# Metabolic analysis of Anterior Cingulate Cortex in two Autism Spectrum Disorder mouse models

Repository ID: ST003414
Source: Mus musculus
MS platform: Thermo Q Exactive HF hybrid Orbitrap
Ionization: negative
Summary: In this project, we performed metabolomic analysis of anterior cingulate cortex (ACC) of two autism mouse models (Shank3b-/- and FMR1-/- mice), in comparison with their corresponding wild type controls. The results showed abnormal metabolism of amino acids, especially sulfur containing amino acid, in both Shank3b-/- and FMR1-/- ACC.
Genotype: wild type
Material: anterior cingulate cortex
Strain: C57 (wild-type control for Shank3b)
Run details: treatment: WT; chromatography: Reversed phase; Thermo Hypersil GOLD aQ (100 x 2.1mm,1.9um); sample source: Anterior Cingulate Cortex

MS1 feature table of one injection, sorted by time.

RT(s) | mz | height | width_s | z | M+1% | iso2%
447 | 121.030 | 6.5e5 | 4 | - | - | -
447 | 116.907 | 1.7e5 | 5 | - | - | -
447 | 101.061 | 6.7e5 | 55 | - | - | -
448 | 236.039 | 2.1e5 | 9 | - | - | -
450 | 235.912 | 1.8e5 | 5 | - | - | -
450 | 241.218 | 1.3e5 | 652 | - | - | -
452 | 235.041 | 1.3e5 | 9 | - | - | -
453 | 100.934 | 7.4e5 | 6 | - | - | -
453 | 121.030 | 6.6e5 | 10 | - | - | -
453 | 235.906 | 2.0e5 | 3 | - | - | -
453 | 234.909 | 1.2e5 | 3 | - | - | -
454 | 235.912 | 1.8e5 | 2 | - | - | -
454 | 116.953 | 1.6e5 | 2 | - | - | -
454 | 115.900 | 1.4e5 | 4 | - | - | -
455 | 236.039 | 2.1e5 | 7 | - | - | -
455 | 115.943 | 1.7e5 | 5 | - | - | -
455 | 237.978 | 1.4e5 | 136 | - | - | -
455 | 235.041 | 1.3e5 | 7 | - | - | -
456 | 129.056 | 3.7e5 | 222 | - | - | -
456 | 116.905 | 1.6e5 | 4 | - | - | -
456 | 115.898 | 1.6e5 | 4 | - | - | -
457 | 116.932 | 1.5e5 | 1 | - | - | -
458 | 100.934 | 6.7e5 | 3 | - | - | -
458 | 862.281 | 1.5e5 | 6 | 2 | 72 | -
458 | 235.909 | 2.0e5 | 2 | - | - | -
458 | 202.109 | 1.9e5 | 4 | - | - | -
459 | 235.912 | 1.5e5 | 3 | - | - | -
459 | 234.914 | 1.1e5 | 3 | - | - | -
460 | 183.005 | 1.3e5 | 6 | - | - | -
460 | 235.910 | 2.0e5 | 3 | - | - | -
461 | 115.899 | 1.7e5 | 6 | - | - | -
461 | 116.907 | 1.6e5 | 3 | - | - | -
461 | 234.987 | 1.0e5 | 14 | - | - | -
461 | 236.036 | 1.4e5 | 2 | - | - | -
461 | 234.990 | 1.1e5 | 20 | - | - | -
462 | 236.039 | 2.1e5 | 3 | - | - | -
462 | 115.944 | 1.7e5 | 3 | 1 | 15 | 12
462 | 116.952 | 1.6e5 | 3 | 1 | 12 | -
463 | 100.934 | 7.2e5 | 3 | - | - | -
463 | 235.041 | 1.3e5 | 2 | - | - | -
464 | 235.906 | 1.8e5 | 2 | - | - | -
464 | 115.898 | 1.7e5 | 3 | - | - | -
465 | 1184.036 | 1.8e5 | 4 | 1 | 25 | -
466 | 100.926 | 4.2e5 | 16 | - | - | -
466 | 115.924 | 1.8e5 | 2 | - | - | -
466 | 116.932 | 1.7e5 | 5 | - | - | -
466 | 235.988 | 1.7e5 | 35 | - | - | -
466 | 234.910 | 1.2e5 | 9 | - | - | -
466 | 1183.785 | 1.2e5 | 5 | 2 | 157 | -
466 | 1184.538 | 1.0e5 | 4 | - | - | -
467 | 115.944 | 1.7e5 | 5 | - | - | -
467 | 116.952 | 1.6e5 | 5 | - | - | -
467 | 235.912 | 1.4e5 | 1 | - | - | -
467 | 116.907 | 1.2e5 | 1 | - | - | -
468 | 234.989 | 1.0e5 | 8 | - | - | -
469 | 236.037 | 1.8e5 | 5 | - | - | -
469 | 235.905 | 1.5e5 | 3 | - | - | -
469 | 235.039 | 1.2e5 | 4 | - | - | -
469 | 115.943 | 1.8e5 | 2 | 1 | 14 | 10
469 | 116.951 | 1.7e5 | 2 | 1 | 11 | -
469 | 236.041 | 2.0e5 | 5 | - | - | -
469 | 235.043 | 1.3e5 | 6 | - | - | -
470 | 100.934 | 7.6e5 | 8 | - | - | -
471 | 121.030 | 1.2e6 | 11 | - | - | -
471 | 235.908 | 2.0e5 | 2 | - | - | -
471 | 115.898 | 1.8e5 | 3 | - | - | -
471 | 116.905 | 1.7e5 | 3 | - | - | -
471 | 121.030 | 1.1e6 | 1 | - | - | -
472 | 236.040 | 2.0e5 | 3 | - | - | -
472 | 115.944 | 1.8e5 | 2 | - | - | -
472 | 116.952 | 1.6e5 | 2 | - | - | -
472 | 235.911 | 1.7e5 | 3 | - | - | -
472 | 236.043 | 1.6e5 | 3 | - | - | -
472 | 115.899 | 1.6e5 | 3 | - | - | -
472 | 116.907 | 1.5e5 | 3 | - | - | -
473 | 121.030 | 8.5e5 | 9 | - | - | -
473 | 235.906 | 1.8e5 | 2 | - | - | -
474 | 100.926 | 4.3e5 | 12 | - | - | -
474 | 115.916 | 1.0e5 | 6 | - | - | -
474 | 116.934 | 1.0e5 | 16 | - | - | -
475 | 235.045 | 1.0e5 | 2 | - | - | -
475 | 599.288 | 1.6e5 | 4 | 2 | 63 | -
475 | 115.898 | 1.8e5 | 4 | - | - | -
475 | 116.906 | 1.7e5 | 4 | - | - | -
475 | 234.909 | 1.1e5 | 4 | - | - | -
476 | 100.934 | 8.2e5 | 6 | - | - | -
476 | 115.917 | 9.9e4 | 2 | - | - | -
477 | 115.944 | 1.8e5 | 7 | - | - | -
477 | 116.952 | 1.7e5 | 7 | - | - | -
477 | 235.912 | 1.5e5 | 2 | - | - | -
477 | 115.899 | 1.8e5 | 3 | - | - | -
477 | 116.907 | 1.6e5 | 3 | - | - | -
478 | 116.932 | 1.6e5 | 4 | - | - | -
478 | 234.913 | 1.2e5 | 7 | - | - | -
478 | 115.923 | 1.5e5 | 3 | - | - | -
478 | 234.989 | 1.0e5 | 10 | - | - | -
478 | 234.989 | 9.9e4 | 11 | - | - | -
479 | 200.130 | 1.3e5 | 4 | - | - | -
479 | 115.943 | 1.7e5 | 2 | - | - | -
479 | 235.905 | 1.6e5 | 7 | - | - | -
479 | 236.036 | 1.5e5 | 3 | - | - | -
481 | 100.934 | 8.0e5 | 11 | - | - | -
483 | 236.093 | 2.2e5 | 4 | 1 | 12 | -
483 | 235.909 | 1.9e5 | 5 | - | - | -
483 | 115.899 | 1.9e5 | 3 | - | - | -
483 | 116.907 | 1.6e5 | 3 | - | - | -
483 | 234.912 | 1.2e5 | 5 | - | - | -
483 | 236.043 | 1.6e5 | 3 | - | - | -
483 | 115.925 | 1.6e5 | 7 | - | - | -
483 | 116.932 | 1.3e5 | 4 | - | - | -
485 | 115.898 | 1.8e5 | 1 | - | - | -
485 | 116.905 | 1.6e5 | 1 | - | - | -
486 | 116.951 | 1.6e5 | 5 | - | - | -
486 | 115.943 | 1.9e5 | 7 | - | - | -
488 | 115.925 | 1.3e5 | 7 | - | - | -
488 | 116.933 | 1.1e5 | 7 | - | - | -
488 | 236.040 | 2.0e5 | 22 | 1 | 14 | -
489 | 145.087 | 1.2e5 | 10 | - | - | -
489 | 236.043 | 1.1e5 | 3 | - | - | -
489 | 234.911 | 1.1e5 | 3 | - | - | -
489 | 115.899 | 1.9e5 | 4 | - | - | -
490 | 116.933 | 1.6e5 | 10 | - | - | -
490 | 168.103 | 1.4e5 | 4 | - | - | -
491 | 115.077 | 5.5e5 | 9 | 1 | 7 | -
491 | 116.952 | 1.6e5 | 10 | - | - | -
491 | 235.912 | 1.4e5 | 3 | - | - | -
494 | 101.061 | 6.8e5 | 33 | - | - | -
494 | 255.089 | 2.3e5 | 5 | 1 | 16 | -
494 | 375.132 | 1.8e5 | 5 | 1 | 19 | -
494 | 236.043 | 1.4e5 | 4 | - | - | -
495 | 115.899 | 2.0e5 | 4 | - | - | -
495 | 235.908 | 1.9e5 | 11 | - | - | -
495 | 116.906 | 1.7e5 | 9 | - | - | -
495 | 564.285 | 1.8e5 | 4 | 2 | 63 | -
495 | 234.911 | 1.2e5 | 7 | - | - | -
496 | 116.933 | 1.3e5 | 11 | - | - | -
496 | 115.944 | 2.0e5 | 3 | - | - | -
497 | 1244.322 | 3.6e5 | 3 | 1 | 32 | -
497 | 115.923 | 1.7e5 | 3 | - | - | -
497 | 116.953 | 1.4e5 | 4 | - | - | -
497 | 1244.071 | 2.8e5 | 4 | 2 | 112 | -
497 | 1243.820 | 1.1e5 | 3 | - | - | -
497 | 1244.823 | 2.3e5 | 4 | - | - | -
498 | 236.037 | 1.5e5 | 3 | - | - | -
500 | 460.177 | 1.6e5 | 9 | 1 | 23 | -
500 | 236.043 | 1.5e5 | 3 | - | - | -
500 | 116.953 | 1.2e5 | 3 | - | - | -
502 | 159.103 | 1.1e5 | 7 | - | - | -
503 | 236.039 | 1.9e5 | 7 | - | - | -
503 | 115.943 | 2.0e5 | 7 | - | - | -
503 | 116.951 | 1.6e5 | 7 | - | - | -
504 | 115.945 | 1.7e5 | 2 | - | - | -
504 | 235.912 | 1.5e5 | 2 | - | - | -
505 | 235.906 | 1.4e5 | 6 | - | - | -
506 | 115.923 | 1.5e5 | 2 | - | - | -
506 | 115.898 | 2.0e5 | 7 | - | - | -
506 | 236.036 | 1.3e5 | 4 | - | - | -
508 | 115.899 | 1.7e5 | 1 | - | - | -
508 | 116.907 | 1.4e5 | 1 | - | - | -
508 | 115.923 | 1.7e5 | 1 | - | - | -
509 | 121.030 | 6.0e5 | 236 | - | - | -
509 | 115.943 | 2.0e5 | 3 | - | - | -
509 | 116.951 | 1.5e5 | 3 | - | - | -
510 | 236.038 | 1.8e5 | 11 | - | - | -
511 | 115.944 | 2.0e5 | 2 | - | - | -
511 | 116.952 | 1.5e5 | 1 | - | - | -
511 | 235.912 | 1.4e5 | 3 | - | - | -
511 | 116.907 | 1.2e5 | 3 | - | - | -
511 | 135.046 | 1.5e5 | 14 | - | - | -
511 | 235.040 | 1.3e5 | 6 | - | - | -
511 | 115.916 | 1.0e5 | 11 | - | - | -
513 | 171.103 | 5.9e5 | 564 | - | - | -
513 | 116.933 | 1.4e5 | 6 | - | - | -
514 | 115.944 | 2.1e5 | 2 | - | - | -
514 | 235.043 | 1.2e5 | 1 | - | - | -
514 | 236.043 | 1.5e5 | 2 | - | - | -
514 | 100.934 | 9.4e5 | 31 | - | - | -
515 | 112.052 | 5.2e5 | 344 | - | - | -
515 | 115.898 | 2.2e5 | 3 | - | - | -
515 | 235.908 | 1.8e5 | 9 | - | - | -
515 | 116.906 | 1.6e5 | 3 | - | - | -
515 | 115.943 | 2.0e5 | 5 | - | - | -
516 | 236.043 | 1.6e5 | 2 | - | - | -
516 | 235.988 | 1.4e5 | 24 | - | - | -
517 | 173.119 | 3.0e5 | 5 | 1 | 12 | -
518 | 115.916 | 1.1e5 | 7 | - | - | -
518 | 234.911 | 1.1e5 | 9 | - | - | -
518 | 1245.605 | 1.0e5 | 4 | - | - | -
520 | 115.916 | 1.2e5 | 18 | - | - | -
520 | 236.041 | 1.8e5 | 6 | - | - | -
520 | 215.129 | 3.8e5 | 5 | 1 | 11 | -
520 | 115.944 | 2.2e5 | 7 | - | - | -
520 | 116.952 | 1.6e5 | 4 | - | - | -
520 | 235.040 | 1.3e5 | 8 | - | - | -
520 | 235.905 | 1.2e5 | 2 | - | - | -
522 | 116.951 | 1.4e5 | 3 | - | - | -
523 | 115.898 | 1.9e5 | 1 | - | - | -
523 | 225.008 | 1.9e5 | 4 | - | - | -
524 | 234.911 | 1.1e5 | 11 | - | - | -
525 | 792.018 | 1.0e5 | 4 | 3 | 108 | -
